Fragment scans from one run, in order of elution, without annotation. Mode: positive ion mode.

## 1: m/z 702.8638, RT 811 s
{"mzs": [226.9516, 90.9772, 158.9642, 129.9879, 217.2729, 362.9269, 238.0806, 265.9624, 98.9991, 293.2299],
 "intensities": [100, 63, 53, 15, 12, 6, 5, 4, 4, 4]}

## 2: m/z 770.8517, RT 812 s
{"mzs": [226.9517, 90.9772, 158.9641, 129.9876, 218.1261, 218.1519, 362.9272, 74.0969, 265.9612, 303.3372],
 "intensities": [100, 70, 55, 20, 14, 12, 11, 7, 7, 6]}

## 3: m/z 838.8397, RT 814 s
{"mzs": [226.9515, 90.9771, 158.9645, 362.9268, 129.9879, 303.3365, 371.1635, 337.7997, 74.0965],
 "intensities": [100, 65, 58, 16, 16, 15, 8, 6, 6]}

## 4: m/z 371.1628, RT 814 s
{"mzs": [371.1625, 82.9454, 311.1269, 142.9387, 80.9484, 73.0475, 67.0747, 129.9878, 303.3452, 265.7390],
 "intensities": [100, 16, 11, 5, 5, 3, 2, 2, 2, 2]}

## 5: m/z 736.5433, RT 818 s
{"mzs": [74.0970, 495.2642, 57.0707, 219.1784, 439.2034, 226.9113, 303.3258, 620.5702, 54.9283, 55.0042],
 "intensities": [100, 18, 16, 13, 6, 4, 4, 4, 4, 4]}

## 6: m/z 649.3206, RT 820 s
{"mzs": [649.3228, 529.3702, 90.9765, 382.8253, 386.1821, 56.9557, 159.0105],
 "intensities": [100, 21, 3, 3, 3, 3, 3]}

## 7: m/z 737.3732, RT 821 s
{"mzs": [737.3740, 74.0970, 617.4229, 81.9286, 90.9772, 75.1004, 495.2733, 552.3350, 278.7547, 239.0933],
 "intensities": [100, 35, 30, 5, 4, 4, 3, 3, 3, 3]}

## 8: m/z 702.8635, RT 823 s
{"mzs": [226.9515, 90.9771, 158.9642, 129.9877, 303.3256, 362.9271, 226.9759, 226.9263, 371.1638, 265.9625],
 "intensities": [100, 76, 57, 15, 13, 7, 7, 5, 5, 5]}

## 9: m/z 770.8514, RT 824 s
{"mzs": [226.9517, 158.9640, 90.9772, 129.9878, 303.3159, 265.9630, 371.1575, 303.3498, 497.0067, 62.9825],
 "intensities": [100, 61, 59, 15, 10, 8, 7, 6, 5, 4]}

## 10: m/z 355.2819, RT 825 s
{"mzs": [91.0579, 355.2831, 285.0098, 73.0474, 142.9387, 90.9771, 82.9454, 114.0737, 268.9787, 158.9643],
 "intensities": [100, 83, 66, 60, 50, 44, 44, 13, 10, 10]}

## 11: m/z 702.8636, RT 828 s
{"mzs": [226.9516, 90.9772, 158.9642, 129.9879, 362.9241, 303.3115, 80.9483, 371.1637, 303.3441, 148.8726],
 "intensities": [100, 75, 66, 16, 8, 6, 5, 5, 4, 4]}

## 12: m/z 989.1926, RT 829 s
{"mzs": [989.1938, 303.3203, 90.9770, 748.1851, 718.7659, 445.6678, 903.4153, 128.0854, 199.1071],
 "intensities": [100, 10, 9, 6, 6, 6, 6, 5, 5]}

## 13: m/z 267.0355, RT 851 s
{"mzs": [91.0579, 73.0474, 229.0017, 252.9838, 267.0352, 265.0195, 227.0226, 251.0032, 247.0118, 225.0430],
 "intensities": [100, 98, 38, 28, 19, 18, 10, 9, 7, 5]}

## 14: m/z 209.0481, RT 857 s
{"mzs": [125.0822, 209.0474, 111.0671, 167.0934, 112.0507],
 "intensities": [100, 57, 27, 22, 13]}

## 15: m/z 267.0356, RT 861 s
{"mzs": [73.0475, 91.0579, 229.0018, 252.9838, 267.0356, 265.0199, 227.0223, 251.0047, 114.0738, 225.0424],
 "intensities": [100, 88, 36, 28, 23, 19, 10, 8, 5, 5]}

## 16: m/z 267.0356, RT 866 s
{"mzs": [91.0579, 73.0475, 229.0015, 252.9835, 265.0197, 267.0352, 227.0225, 251.0038, 247.0117, 225.0424],
 "intensities": [100, 98, 38, 27, 21, 21, 11, 8, 7, 6]}

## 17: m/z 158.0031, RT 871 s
{"mzs": [125.0028, 106.9924, 97.0081, 78.9976, 148.0183, 72.0814, 116.0712, 74.0607, 100.0762],
 "intensities": [100, 41, 32, 17, 6, 5, 4, 3, 3]}

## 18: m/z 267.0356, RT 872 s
{"mzs": [73.0474, 91.0579, 229.0016, 252.9838, 265.0200, 267.0356, 227.0227, 251.0052, 211.0277, 225.0426],
 "intensities": [100, 87, 35, 24, 22, 21, 13, 8, 7, 5]}

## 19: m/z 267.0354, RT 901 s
{"mzs": [73.0474, 91.0579, 229.0016, 252.9833, 265.0199, 267.0352, 227.0227, 251.0051, 247.0124, 211.0268],
 "intensities": [100, 87, 35, 26, 21, 21, 11, 8, 6, 6]}

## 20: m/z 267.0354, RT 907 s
{"mzs": [73.0474, 91.0579, 229.0017, 252.9834, 265.0197, 267.0352, 227.0222, 251.0045, 225.0427, 247.0126],
 "intensities": [100, 95, 38, 27, 22, 22, 13, 8, 6, 6]}

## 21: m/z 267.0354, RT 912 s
{"mzs": [73.0474, 91.0579, 229.0015, 252.9834, 265.0197, 267.0350, 227.0228, 251.0045, 225.0424, 211.0271],
 "intensities": [100, 90, 35, 28, 23, 20, 11, 9, 7, 6]}

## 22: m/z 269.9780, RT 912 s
{"mzs": [269.9792, 73.0477, 91.0578, 74.0471, 230.9992, 75.0443, 126.9039, 93.0550, 167.1778],
 "intensities": [100, 13, 12, 8, 7, 6, 6, 5, 5]}

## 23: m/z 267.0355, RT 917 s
{"mzs": [73.0474, 91.0578, 229.0015, 252.9831, 267.0352, 265.0199, 227.0223, 251.0047, 211.0273, 225.0428],
 "intensities": [100, 93, 37, 28, 22, 21, 12, 7, 6, 6]}

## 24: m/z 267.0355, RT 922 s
{"mzs": [73.0474, 91.0579, 229.0015, 252.9833, 265.0198, 267.0355, 227.0224, 251.0050, 247.0116, 211.0266],
 "intensities": [100, 92, 37, 29, 24, 22, 11, 7, 7, 7]}

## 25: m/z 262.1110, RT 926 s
{"mzs": [239.0952, 91.0579, 73.0476, 74.9559, 55.0826],
 "intensities": [100, 55, 39, 6, 6]}

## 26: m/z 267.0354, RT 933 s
{"mzs": [73.0474, 91.0579, 229.0016, 252.9833, 265.0197, 267.0351, 227.0225, 251.0043, 225.0426, 211.0277],
 "intensities": [100, 87, 34, 25, 21, 20, 10, 9, 7, 6]}

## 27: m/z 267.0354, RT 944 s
{"mzs": [73.0475, 91.0579, 229.0017, 252.9835, 265.0198, 267.0352, 227.0223, 251.0047, 225.0430, 247.0131],
 "intensities": [100, 99, 35, 26, 23, 22, 11, 8, 6, 6]}

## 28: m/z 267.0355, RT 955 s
{"mzs": [73.0475, 91.0579, 229.0018, 252.9835, 265.0199, 267.0353, 227.0225, 251.0048, 211.0275, 225.0434],
 "intensities": [100, 85, 33, 27, 22, 20, 9, 6, 6, 6]}

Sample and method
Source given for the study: environmental samples
Acquired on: Q Exactive HF
Preparation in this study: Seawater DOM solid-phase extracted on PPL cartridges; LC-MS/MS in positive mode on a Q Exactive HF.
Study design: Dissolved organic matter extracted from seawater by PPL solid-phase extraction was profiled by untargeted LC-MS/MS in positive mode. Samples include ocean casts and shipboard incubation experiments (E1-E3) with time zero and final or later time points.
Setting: incubation experiment E1
Method: LC-MS/MS positive mode, Q Exactive HF
Extract: PPL solid-phase extraction
Material: seawater dissolved organic matter
Dataset: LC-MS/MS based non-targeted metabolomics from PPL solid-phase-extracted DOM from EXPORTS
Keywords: DOM, LC-MS/MS
